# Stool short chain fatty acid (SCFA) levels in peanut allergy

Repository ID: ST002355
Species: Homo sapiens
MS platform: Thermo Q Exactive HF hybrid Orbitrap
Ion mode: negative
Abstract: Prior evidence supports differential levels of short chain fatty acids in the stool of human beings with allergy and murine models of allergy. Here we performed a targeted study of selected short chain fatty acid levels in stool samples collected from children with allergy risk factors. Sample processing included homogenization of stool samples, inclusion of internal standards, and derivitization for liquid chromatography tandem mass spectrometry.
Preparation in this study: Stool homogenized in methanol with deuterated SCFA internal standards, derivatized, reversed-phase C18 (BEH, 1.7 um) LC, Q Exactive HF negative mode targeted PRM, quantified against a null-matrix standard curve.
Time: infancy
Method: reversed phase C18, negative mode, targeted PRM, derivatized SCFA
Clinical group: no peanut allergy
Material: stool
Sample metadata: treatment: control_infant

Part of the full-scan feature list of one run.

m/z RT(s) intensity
363.8763 456 5.0e3
249.0305 456 5.1e3
419.0967 457 5.7e3
160.9147 457 5.0e3
182.9212 457 1.0e4
318.8752 457 6.0e3
481.8774 457 5.5e3
355.8937 457 5.4e3
371.1367 457 3.0e4
205.8394 457 1.3e4
199.8990 457 7.5e3
243.0110 457 6.9e3
171.0194 457 6.5e3
193.9263 457 5.1e3
240.0449 458 2.8e4
365.8897 458 8.1e3
339.9095 458 7.6e3
278.1150 458 6.7e3
301.1450 458 5.1e3
196.9464 458 9.9e3
200.1289 458 5.1e3
460.8575 458 5.0e3
310.1606 459 9.0e3
377.8443 459 5.8e3
216.9665 459 5.4e3
305.1259 459 9.8e3
367.9070 459 8.9e3
298.8877 459 6.2e3
182.9880 460 1.7e4
166.0139 460 6.3e3
216.9370 460 5.8e3
433.8374 460 5.2e3
228.9941 460 1.5e4
196.9215 460 1.0e4
289.0934 460 8.5e3
199.8989 460 8.3e3
236.0962 460 6.0e3
187.8883 460 5.3e3
303.9324 460 5.2e3
489.8301 461 6.1e3
174.9144 461 2.3e4
235.8623 461 1.2e4
180.9294 461 1.1e4
492.8062 461 5.2e3
292.8708 461 5.0e3
189.1128 461 1.1e4
385.1697 461 5.5e3
324.9429 461 5.5e3
355.8558 461 5.4e3
199.8991 462 9.0e3
456.8623 462 6.3e3
192.0298 462 9.9e3
384.8631 463 5.5e3
174.0015 463 9.0e3
364.8785 463 5.3e3
222.0019 463 5.8e3
280.9385 464 6.0e3
222.0519 464 5.5e3
390.8925 464 5.1e3
241.0390 464 2.1e4
287.0448 464 2.8e4
174.9972 464 2.0e4
223.0283 464 1.6e4
185.9156 464 8.8e3
249.9193 464 6.7e3
171.1021 464 1.6e4
420.2150 464 9.5e3
329.0744 464 8.9e3
300.9195 464 5.2e3
376.1633 465 6.1e3
168.0296 465 1.3e4
267.0819 465 8.2e3
365.9027 465 5.0e3
283.0687 465 9.7e3
337.1523 465 6.1e3
256.0497 465 5.0e3
215.0097 466 1.9e4
199.8991 466 1.0e4
403.1266 466 6.0e3
174.9969 466 2.2e4
235.9913 466 1.2e4
181.0163 466 1.1e4
165.8937 466 1.0e4
186.9335 466 6.7e3
229.9372 466 6.8e3
354.8973 466 5.2e3
193.0502 466 1.2e4
164.0459 466 7.4e3
230.8999 466 6.0e3
174.8867 467 1.2e4
198.9222 467 5.9e3
323.9386 467 5.3e3
290.9495 467 5.3e3
323.9096 468 7.7e3
174.9145 468 2.5e4
235.8615 468 1.3e4
180.9291 468 1.2e4
179.0344 468 8.5e3
196.9465 468 8.5e3
290.8738 468 6.6e3
270.9488 468 5.3e3
468.8975 468 5.1e3
414.8905 468 8.7e3
173.1178 468 5.1e3
199.8990 468 9.2e3
185.9683 469 7.1e3
308.9074 469 6.4e3
333.8953 469 6.0e3
380.9234 469 5.2e3
347.0673 469 5.7e3
335.1730 470 1.1e4
348.9901 470 1.6e4
366.0923 470 5.2e3
315.0951 470 3.5e4
320.0867 470 3.2e4
199.8991 470 8.1e3
242.8759 470 7.7e3
216.9370 470 6.9e3
388.0746 470 5.3e3
183.9126 470 5.0e3
350.9878 470 1.1e4
317.8926 471 7.0e3
204.9366 471 6.0e3
278.9714 471 5.5e3
294.9856 472 9.7e3
288.0762 472 1.4e4
235.9900 472 1.2e4
243.0100 472 5.9e3
207.9848 472 5.7e3
174.9968 472 2.2e4
308.1448 472 1.1e4
181.0161 472 1.1e4
182.8995 472 9.7e3
343.0900 472 1.4e4
429.1421 472 1.0e4
300.9195 472 5.3e3
267.8871 472 5.2e3
286.0796 473 2.3e4
305.1259 473 1.0e4
273.0634 473 8.1e3
196.9464 473 8.1e3
215.0096 474 1.7e4
181.0164 474 9.0e3
301.0309 474 5.3e3
255.9510 474 1.5e4
398.8871 474 8.6e3
433.8373 474 5.5e3
361.0772 474 7.4e3
256.9206 474 5.8e3
151.0393 475 5.1e3
174.9147 475 2.3e4
285.0577 475 1.3e4
223.0951 475 1.1e4
386.1114 476 9.1e3
199.8989 476 9.6e3
411.8554 476 6.2e3
181.0165 476 9.7e3
308.8905 476 5.8e3
320.1368 476 2.0e4
330.8996 476 1.8e4
196.9465 476 8.8e3
252.0127 476 8.1e3
384.8755 476 5.8e3
165.9299 476 5.2e3
355.8937 476 5.1e3
332.0893 477 2.8e4
175.9927 477 1.5e4
223.0915 477 1.4e4
322.0604 477 7.4e3
201.0149 477 7.3e3
366.8879 477 5.7e3
206.0068 477 2.4e4
184.0245 477 2.2e4
328.9480 477 1.1e4
237.9448 477 8.6e3
391.8974 477 7.3e3
229.0717 477 7.1e3
266.9480 477 2.7e4
354.0713 477 1.1e4
266.1150 478 2.8e4
316.1980 478 2.2e4
349.0795 478 1.4e4
220.0726 478 1.3e4
187.9413 478 1.3e4
264.9096 478 6.5e3
352.8726 478 6.0e3
295.8821 478 5.0e3
379.1265 478 7.3e3
199.8985 478 7.1e3
183.9126 478 5.8e3
185.0062 478 5.3e3
267.8871 478 5.1e3
294.9856 478 1.2e4
261.8927 478 5.4e3
242.8767 479 5.9e3
185.0813 479 1.6e4
180.9295 479 1.2e4
198.9223 479 5.9e3
311.1692 479 8.4e3
207.8779 479 5.7e3
